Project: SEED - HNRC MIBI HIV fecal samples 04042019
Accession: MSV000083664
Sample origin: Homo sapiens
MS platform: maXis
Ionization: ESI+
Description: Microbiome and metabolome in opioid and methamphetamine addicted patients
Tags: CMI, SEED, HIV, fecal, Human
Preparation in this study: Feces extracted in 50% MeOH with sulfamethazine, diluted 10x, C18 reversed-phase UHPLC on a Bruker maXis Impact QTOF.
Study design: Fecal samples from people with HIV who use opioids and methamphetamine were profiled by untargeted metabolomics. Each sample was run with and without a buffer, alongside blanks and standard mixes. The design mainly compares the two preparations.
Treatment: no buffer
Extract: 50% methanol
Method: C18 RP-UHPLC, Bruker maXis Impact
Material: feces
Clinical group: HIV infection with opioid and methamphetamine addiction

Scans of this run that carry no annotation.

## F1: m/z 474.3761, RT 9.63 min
{"mz": [142.068,315.305,365.321,382.346,383.342,400.358,401.360,456.366,457.368,458.366,474.376], "rel_int": [2.7,6.5,4.0,5.6,2.7,34.5,13.1,53.6,20.9,5.2,100.0]}

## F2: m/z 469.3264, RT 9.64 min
{"mz": [315.305,327.306,365.321,382.346,400.357,456.365], "rel_int": [8.5,4.1,4.9,9.1,55.4,100.0]}

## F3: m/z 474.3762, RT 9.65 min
{"mz": [142.067,315.304,365.321,382.348,383.335,383.345,400.357,401.360,456.366,457.367,458.365,474.376], "rel_int": [4.0,7.3,3.4,7.8,2.9,3.0,43.4,12.7,59.1,24.9,6.0,100.0]}

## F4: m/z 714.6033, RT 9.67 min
{"mz": [128.070,266.283,272.258,284.294,416.316,417.320,520.508,538.520,539.522,556.529,557.533,694.578,696.593,697.596,698.602], "rel_int": [5.6,11.3,11.9,20.9,12.6,4.1,8.2,100.0,22.8,26.4,7.7,5.9,90.4,47.9,10.6]}

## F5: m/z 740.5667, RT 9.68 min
{"mz": [147.066,164.920,281.050,299.059,341.017,355.068,430.330,722.615,723.611,737.558,738.561,740.565], "rel_int": [0.7,1.5,1.2,1.1,1.1,0.6,0.7,2.8,1.3,2.0,4.3,100.0]}

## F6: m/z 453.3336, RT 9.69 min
{"mz": [187.036,188.040,450.416,453.334], "rel_int": [100.0,17.0,4.6,19.4]}

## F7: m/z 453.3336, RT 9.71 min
{"mz": [187.036,188.038,453.333], "rel_int": [100.0,13.0,17.8]}

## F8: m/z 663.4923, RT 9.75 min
{"mz": [128.031,334.239,359.293,403.258,421.267,422.268,427.318,429.331,435.284,530.455,558.451,559.452,576.460,577.463,578.468,601.494,643.495,645.483,646.490,660.491,660.572,661.494,661.578,663.491], "rel_int": [2.0,1.7,0.6,0.9,11.3,3.4,0.5,1.9,1.9,0.9,1.3,0.5,10.1,3.9,0.8,0.9,0.5,3.6,1.7,1.2,5.7,1.3,2.0,100.0]}

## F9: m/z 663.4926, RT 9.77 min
{"mz": [128.031,334.234,335.235,403.254,421.267,422.274,429.333,435.283,436.283,495.258,530.453,558.440,559.451,563.508,576.462,577.462,578.467,601.495,602.492,645.486,646.485,660.580,661.498,661.576,663.492], "rel_int": [2.1,1.9,0.7,1.1,9.8,2.4,1.3,2.3,0.8,0.5,0.8,1.5,1.0,0.6,12.9,4.1,0.6,0.8,0.8,4.3,1.3,2.6,1.5,1.5,100.0]}

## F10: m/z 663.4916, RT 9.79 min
{"mz": [128.031,334.235,403.260,404.265,421.267,422.271,530.455,558.444,559.460,576.460,577.462,578.465,601.492,645.483,646.484,660.575,663.492], "rel_int": [2.9,2.2,1.3,0.7,13.8,3.0,1.0,1.6,0.7,12.1,5.0,0.9,1.0,3.7,1.5,1.0,100.0]}

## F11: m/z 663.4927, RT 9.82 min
{"mz": [128.030,334.235,403.258,421.268,422.270,435.284,530.452,558.453,576.460,577.464,578.468,601.495,645.482,646.486,663.492], "rel_int": [3.1,2.4,1.6,15.7,3.4,0.8,0.8,1.3,13.0,5.5,0.8,1.1,3.8,1.8,100.0]}

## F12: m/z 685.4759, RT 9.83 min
{"mz": [150.012,287.195,347.218,359.264,413.238,414.240,414.300,415.239,415.305,443.245,457.328,540.433,564.499,623.470,655.464,656.467,657.466,682.602,683.502,685.474], "rel_int": [3.0,11.2,6.0,3.2,28.3,6.0,17.1,3.0,3.7,11.0,3.5,5.3,2.8,3.6,68.9,27.7,8.4,3.0,6.1,100.0]}

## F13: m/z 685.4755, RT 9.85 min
{"mz": [161.131,286.210,287.196,347.222,348.224,369.243,413.240,414.251,414.297,415.245,415.303,443.253,457.328,540.438,550.479,564.506,565.510,598.441,601.506,623.467,637.468,655.464,656.465,657.466,682.614,683.495,685.475], "rel_int": [3.0,3.7,7.4,10.1,3.7,4.0,26.0,4.1,7.0,3.0,3.7,6.4,5.8,6.6,9.0,3.0,4.0,3.9,3.3,5.1,4.7,55.8,22.5,9.1,4.2,14.8,100.0]}

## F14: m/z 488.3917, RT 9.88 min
{"mz": [149.131,233.224,329.316,379.337,397.353,414.375,415.373,429.333,470.384,471.384,488.389], "rel_int": [5.2,5.3,6.7,6.2,6.9,45.1,9.9,9.4,48.1,24.5,100.0]}

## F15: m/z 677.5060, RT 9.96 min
{"mz": [128.030,255.210,348.251,395.252,417.270,435.281,436.286,443.345,544.468,572.468,573.466,590.475,591.481,592.476,615.508,659.497,660.499,674.504,674.551,675.490,677.508], "rel_int": [2.1,1.4,1.8,0.8,0.9,11.1,2.7,1.1,0.7,1.6,0.8,8.1,4.2,0.5,0.7,3.6,1.7,0.6,1.5,6.0,100.0]}

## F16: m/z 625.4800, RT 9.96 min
{"mz": [330.216,331.220,477.993,540.005,558.016,622.028,623.031,623.465,625.479], "rel_int": [27.2,7.0,5.4,14.5,4.3,100.0,28.8,36.4,26.0]}

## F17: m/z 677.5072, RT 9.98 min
{"mz": [128.030,348.251,417.272,435.283,436.287,544.468,572.467,573.466,590.476,591.480,592.480,615.507,659.497,660.500,674.541,675.490,675.547,677.508], "rel_int": [2.4,2.6,1.0,12.5,2.4,0.6,1.1,0.6,11.2,3.6,0.7,0.9,4.2,1.8,0.7,1.2,0.6,100.0]}

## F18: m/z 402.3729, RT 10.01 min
{"mz": [81.069,83.084,95.085,107.085,109.101,111.116,119.084,121.100,123.116,135.116,137.132,147.116,149.130,150.134,151.147,161.131,163.147,175.147,179.177,187.143,193.193,201.163,203.180,207.208,215.180,219.211,229.193,243.209,247.240,257.226,261.255,369.350,370.355,384.363,400.355,402.373], "rel_int": [4.0,2.5,4.5,3.3,4.6,1.9,3.7,6.8,4.7,7.4,2.6,7.7,5.9,1.8,3.4,11.0,2.9,6.0,2.1,1.8,1.9,2.8,2.5,1.8,4.6,3.4,3.2,2.1,2.3,2.7,1.9,15.3,5.4,2.2,1.9,100.0]}

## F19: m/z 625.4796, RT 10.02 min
{"mz": [330.216,331.221,332.229,477.989,540.006,558.017,622.029,623.033,623.465,625.479], "rel_int": [21.8,4.5,4.3,4.8,13.0,5.1,100.0,28.6,29.4,27.4]}

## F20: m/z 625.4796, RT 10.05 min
{"mz": [330.217,332.232,393.972,477.991,540.006,622.029,623.031,623.464,625.480], "rel_int": [16.3,6.6,5.3,6.0,14.0,100.0,29.8,27.0,43.6]}

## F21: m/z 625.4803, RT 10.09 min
{"mz": [219.134,233.150,330.216,331.221,332.231,455.987,477.990,540.006,558.016,622.029,623.033,623.464,625.481], "rel_int": [4.5,10.6,16.4,4.1,12.8,4.2,6.9,17.0,4.6,100.0,32.5,32.5,85.4]}

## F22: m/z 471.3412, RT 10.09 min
{"mz": [104.991,411.320,412.332,412.396,456.361,457.371,471.340], "rel_int": [59.3,8.1,6.9,7.0,5.4,15.6,100.0]}

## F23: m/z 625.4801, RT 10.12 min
{"mz": [219.136,233.150,261.144,330.217,331.223,332.231,333.236,393.971,477.989,540.005,622.029,623.033,623.464,625.480], "rel_int": [5.0,9.3,6.7,13.6,4.8,14.0,4.0,4.1,5.0,16.6,97.6,29.1,35.2,100.0]}

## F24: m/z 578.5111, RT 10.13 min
{"mz": [334.235,575.494,575.581,576.460,576.549,576.591,578.513], "rel_int": [3.3,2.3,2.6,41.1,2.5,3.0,100.0]}

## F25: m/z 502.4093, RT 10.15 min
{"mz": [121.100,149.134,161.129,261.259,330.284,343.337,393.348,410.374,411.375,428.389,429.391,430.395,484.398,485.399,486.397,487.397,502.407], "rel_int": [1.8,1.7,1.9,1.8,1.8,2.8,3.2,2.2,3.4,28.1,9.5,2.8,43.0,17.2,4.0,2.4,100.0]}

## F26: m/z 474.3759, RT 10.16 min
{"mz": [104.990,384.361,385.366,400.353,410.381,412.391,413.398,416.336,424.382,432.332,433.339,456.368,457.374,458.385,459.369,471.334,472.336,474.376], "rel_int": [3.7,13.0,4.0,3.1,4.6,39.1,13.5,4.6,3.3,20.2,8.8,4.9,30.5,13.9,4.8,8.2,6.0,100.0]}

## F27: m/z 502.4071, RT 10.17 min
{"mz": [121.063,142.066,151.147,264.268,288.237,343.338,393.353,394.357,410.376,411.373,428.388,429.392,484.397,485.398,486.391,502.408], "rel_int": [2.3,2.4,2.7,2.7,2.3,6.5,3.3,2.8,3.8,3.6,43.5,12.3,55.2,19.5,5.0,100.0]}

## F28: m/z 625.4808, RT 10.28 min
{"mz": [261.146,262.150,330.217,331.222,332.232,393.971,477.988,540.006,558.018,622.029,623.033,623.464,625.480], "rel_int": [17.2,3.6,3.0,2.8,3.3,2.5,2.3,7.6,2.6,56.1,17.3,16.1,100.0]}

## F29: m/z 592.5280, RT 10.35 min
{"mz": [348.252,590.475,592.528], "rel_int": [7.7,100.0,86.4]}

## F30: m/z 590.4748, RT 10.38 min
{"mz": [348.249,587.548,588.478,588.549,590.476], "rel_int": [7.4,21.9,2.8,12.3,100.0]}

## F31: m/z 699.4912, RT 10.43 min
{"mz": [135.116,175.150,243.208,268.189,323.272,325.211,339.265,341.285,342.283,416.314,417.315,419.253,420.258,639.515,645.370,646.376,678.592,680.597,681.606,697.513,699.493], "rel_int": [6.1,4.8,4.4,4.2,18.3,4.4,5.1,15.4,4.6,41.1,13.5,100.0,21.6,4.7,42.7,18.9,4.6,25.7,15.5,4.6,71.2]}

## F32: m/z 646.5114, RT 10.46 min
{"mz": [351.250,500.448,578.518,643.485,644.496,646.512], "rel_int": [24.9,14.7,14.9,62.5,15.9,100.0]}

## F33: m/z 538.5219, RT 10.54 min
{"mz": [252.267,264.268,265.271,282.279,520.506], "rel_int": [10.8,100.0,20.4,18.2,8.5]}

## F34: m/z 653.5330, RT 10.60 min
{"mz": [80.948,175.146,245.152,309.255,337.254,353.265,354.270,355.263,357.273,586.507,590.512,650.531,651.470,653.534], "rel_int": [1.5,1.6,1.5,2.2,2.2,4.6,1.8,5.8,2.4,1.3,2.6,2.3,2.9,100.0]}

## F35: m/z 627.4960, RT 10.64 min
{"mz": [560.504,561.509,624.029,624.510,625.397,625.480,627.495], "rel_int": [5.9,3.6,4.2,9.2,7.1,87.1,100.0]}

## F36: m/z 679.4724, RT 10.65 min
{"mz": [339.259,409.264,438.285,447.296,467.304,467.806,540.933,608.554,621.423,623.517,677.507], "rel_int": [37.5,46.2,52.7,40.5,51.9,33.3,29.2,53.0,29.5,100.0,82.2]}

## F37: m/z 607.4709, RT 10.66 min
{"mz": [164.919,246.159,314.220,316.235,317.243,604.497,605.388,605.461,607.469], "rel_int": [3.1,4.2,20.4,6.6,4.3,14.5,3.2,18.9,100.0]}

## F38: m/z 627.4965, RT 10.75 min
{"mz": [331.227,624.037,625.045,625.306,625.392,625.482,627.496], "rel_int": [4.4,7.9,2.8,2.7,14.7,61.8,100.0]}

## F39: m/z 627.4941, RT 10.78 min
{"mz": [261.142,331.222,332.235,624.034,625.035,625.299,625.395,625.482,627.497], "rel_int": [3.5,11.7,2.7,7.9,3.2,3.4,21.4,66.2,100.0]}

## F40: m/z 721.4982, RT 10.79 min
{"mz": [419.254,675.493,676.497,677.494], "rel_int": [11.3,100.0,38.1,9.0]}
